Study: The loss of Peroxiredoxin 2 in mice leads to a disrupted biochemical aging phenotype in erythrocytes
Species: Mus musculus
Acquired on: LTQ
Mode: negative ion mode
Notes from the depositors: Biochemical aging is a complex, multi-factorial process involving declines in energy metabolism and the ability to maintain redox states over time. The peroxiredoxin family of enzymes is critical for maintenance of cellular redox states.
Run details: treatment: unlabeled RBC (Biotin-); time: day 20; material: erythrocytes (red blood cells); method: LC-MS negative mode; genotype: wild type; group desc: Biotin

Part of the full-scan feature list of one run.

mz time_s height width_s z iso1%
327.1 85 1.5e3 5 - -
388.9 85 1.4e3 3 - -
156.5 85 2.5e3 2 - -
316.2 85 1.3e3 3 - -
308.2 86 1.7e3 3 - -
372.7 86 1.5e3 5 - -
224.1 86 1.3e4 2 1 23
377.1 86 1.3e4 2 1 23
207.2 86 3.8e3 2 - -
337.1 86 1.5e3 1 - -
330.6 87 1.8e3 18 - -
329.7 88 1.4e3 3 - -
238.2 88 1.9e3 2 - -
344.0 89 1.8e3 3 - -
338.8 89 1.8e3 6 - -
316.5 89 1.6e3 5 - -
350.4 89 1.4e3 4 - -
267.1 90 8.1e3 2 1 18
301.0 90 2.3e3 9 - -
178.3 90 4.0e3 7 - -
228.2 90 3.3e3 3 - -
350.8 90 1.4e3 2 - -
302.1 91 2.6e3 2 - -
182.2 91 4.4e3 5 - -
378.2 91 3.0e3 2 1 38
242.1 91 2.3e3 2 - -
300.5 91 2.1e3 2 - -
390.3 91 1.4e3 3 - -
363.2 92 4.4e3 2 - -
208.1 92 1.6e3 3 - -
285.2 92 1.4e3 8 - -
240.2 92 1.3e3 5 - -
237.2 92 3.1e3 2 - -
355.2 92 2.4e3 2 - -
156.2 92 1.7e3 8 - -
206.1 92 1.6e3 2 - -
259.1 93 7.0e3 2 1 20
328.2 93 2.0e3 6 - -
222.3 93 2.3e3 6 - -
353.2 94 2.0e3 3 - -
236.1 96 4.1e3 2 - -
338.5 96 2.2e3 10 - -
372.6 96 1.4e3 5 - -
420.2 97 1.9e3 4 - -
303.1 97 1.5e3 3 - -
120.3 98 2.5e3 6 - -
316.2 98 1.6e3 1 - -
246.0 98 1.6e3 6 - -
316.5 99 2.2e3 3 - -
228.1 100 3.8e3 4 - -
190.2 100 3.7e3 4 - -
300.9 100 2.9e3 4 - -
160.3 100 2.3e3 2 - -
662.0 100 1.9e3 1 - -
380.9 100 2.8e3 2 - -
344.5 100 2.4e3 5 - -
497.9 100 2.3e3 2 - -
194.3 101 4.9e3 5 - -
330.7 101 1.8e3 6 - -
443.1 101 2.8e3 2 1 28
329.5 101 1.5e3 3 - -
251.1 102 4.9e3 2 - -
407.0 102 1.4e3 2 1 29
662.1 103 1.5e3 1 1 50
530.2 103 1.5e3 7 - -
338.1 103 1.4e3 5 - -
513.1 103 1.8e3 2 - -
330.0 103 1.7e3 7 - -
207.1 104 2.0e3 38 - -
420.9 104 2.4e3 2 - -
257.2 104 2.0e3 8 - -
154.2 104 2.0e3 9 - -
383.3 104 1.9e3 2 1 37
182.4 104 6.0e3 7 - -
228.3 104 2.5e3 3 - -
327.0 104 2.0e3 20 - -
529.9 104 1.4e3 2 - -
397.3 105 3.0e3 3 - -
312.5 105 1.4e3 4 - -
132.2 106 3.8e3 8 - -
344.1 106 1.6e3 4 - -
247.0 106 1.5e3 4 - -
326.6 106 1.4e3 6 - -
390.1 107 2.7e3 2 - -
457.1 107 2.0e3 3 - -
540.8 107 1.5e3 1 - -
434.1 108 5.6e3 3 - -
498.0 108 2.0e3 3 - -
251.1 108 1.7e3 8 - -
244.9 108 3.5e3 27 - -
209.1 108 3.4e3 2 - -
271.2 108 2.8e3 6 - -
407.1 108 1.5e3 3 1 35
328.3 109 1.7e3 10 - -
235.0 109 1.5e3 5 - -
372.9 109 1.7e3 7 - -
340.2 109 1.3e3 7 - -
341.2 110 2.8e3 2 1 29
316.5 110 1.3e3 3 - -
387.0 110 2.2e3 2 - -
192.1 110 2.0e3 4 - -
300.9 111 2.4e3 11 - -
266.6 111 1.6e3 4 - -
286.4 111 1.5e3 3 - -
156.3 111 2.5e3 10 - -
329.0 111 2.4e3 7 - -
262.4 112 1.5e3 4 - -
272.1 112 2.2e3 5 - -
570.4 112 2.1e3 2 1 28
267.3 112 1.7e3 7 - -
311.3 112 1.6e3 7 - -
303.2 112 1.4e3 9 - -
228.3 113 2.9e3 5 - -
160.2 113 1.6e3 5 - -
324.0 113 1.4e3 3 - -
296.5 113 1.3e3 2 - -
518.9 113 2.0e3 3 - -
301.9 113 1.7e3 1 - -
239.1 113 4.9e3 2 - -
268.1 113 3.6e3 3 - -
478.7 113 1.6e3 2 - -
276.0 113 1.6e3 3 - -
315.0 113 1.3e3 4 - -
344.3 114 5.0e3 2 - -
208.2 114 2.7e3 2 - -
715.4 114 1.8e3 3 - -
479.8 114 1.7e3 1 - -
233.2 114 6.9e3 2 - -
367.3 114 6.2e3 3 1 26
170.3 114 5.4e3 3 - -
316.8 114 2.2e3 4 - -
366.4 114 1.9e3 2 - -
249.2 114 1.4e3 2 - -
342.9 114 1.3e3 3 - -
273.1 115 1.6e3 2 - -
338.9 115 1.6e3 3 - -
295.2 116 6.9e3 2 1 23
758.1 116 2.8e3 2 1 44
443.1 116 2.8e3 2 1 32
223.1 116 5.2e3 2 1 19
441.2 116 2.3e3 2 - -
220.2 116 1.6e3 7 - -
329.1 117 2.1e3 6 - -
221.1 117 3.5e3 2 - -
244.9 117 3.4e3 11 - -
328.7 117 2.3e3 9 - -
316.6 117 1.7e3 5 - -
372.9 117 1.4e3 9 - -
120.2 117 3.0e3 4 - -
266.2 117 1.7e3 3 - -
178.2 118 1.1e4 2 - -
229.0 118 5.6e3 13 - -
313.2 118 1.7e3 2 - -
324.7 118 1.5e3 3 - -
330.1 119 1.8e3 7 - -
373.3 119 1.6e3 4 - -
275.0 119 1.4e3 5 - -
363.0 120 2.1e3 3 - -
344.6 120 1.4e3 6 - -
338.5 120 2.0e3 4 - -
250.3 121 1.4e3 3 - -
132.3 121 5.6e3 6 - -
443.0 121 4.8e3 2 - -
300.4 121 1.4e3 3 - -
140.2 122 1.4e3 6 - -
405.0 123 1.4e3 3 1 35
443.1 123 3.9e3 5 - -
250.8 123 2.7e3 5 - -
444.2 123 2.3e3 3 - -
427.1 123 2.2e3 2 - -
330.6 123 2.0e3 11 - -
266.7 123 1.7e3 4 - -
299.3 123 1.4e3 19 - -
216.3 124 1.4e3 8 - -
242.3 124 2.7e3 4 - -
758.1 125 3.8e3 2 1 46
378.6 125 1.5e3 3 - -
156.3 125 2.5e3 7 - -
326.8 125 1.6e3 6 - -
222.0 127 3.0e3 3 - -
485.2 127 1.9e3 2 - -
313.2 127 1.6e3 6 - -
302.2 127 1.5e3 4 - -
329.6 127 1.7e3 4 - -
307.3 128 1.4e3 4 - -
439.3 128 1.1e4 4 1 25
292.0 128 6.6e3 4 1 23
939.3 128 4.7e3 2 1 33
835.0 128 2.9e3 2 1 33
308.1 128 2.0e3 4 - -
274.9 128 2.0e3 2 - -
648.7 128 1.7e3 4 - -
455.3 128 1.6e3 4 - -
478.3 128 1.5e3 2 - -
315.3 128 1.4e3 3 - -
270.1 129 3.4e3 3 - -
414.9 129 3.2e3 3 - -
244.2 129 3.0e3 2 - -
623.6 129 2.8e3 3 - -
462.2 129 2.6e3 4 - -
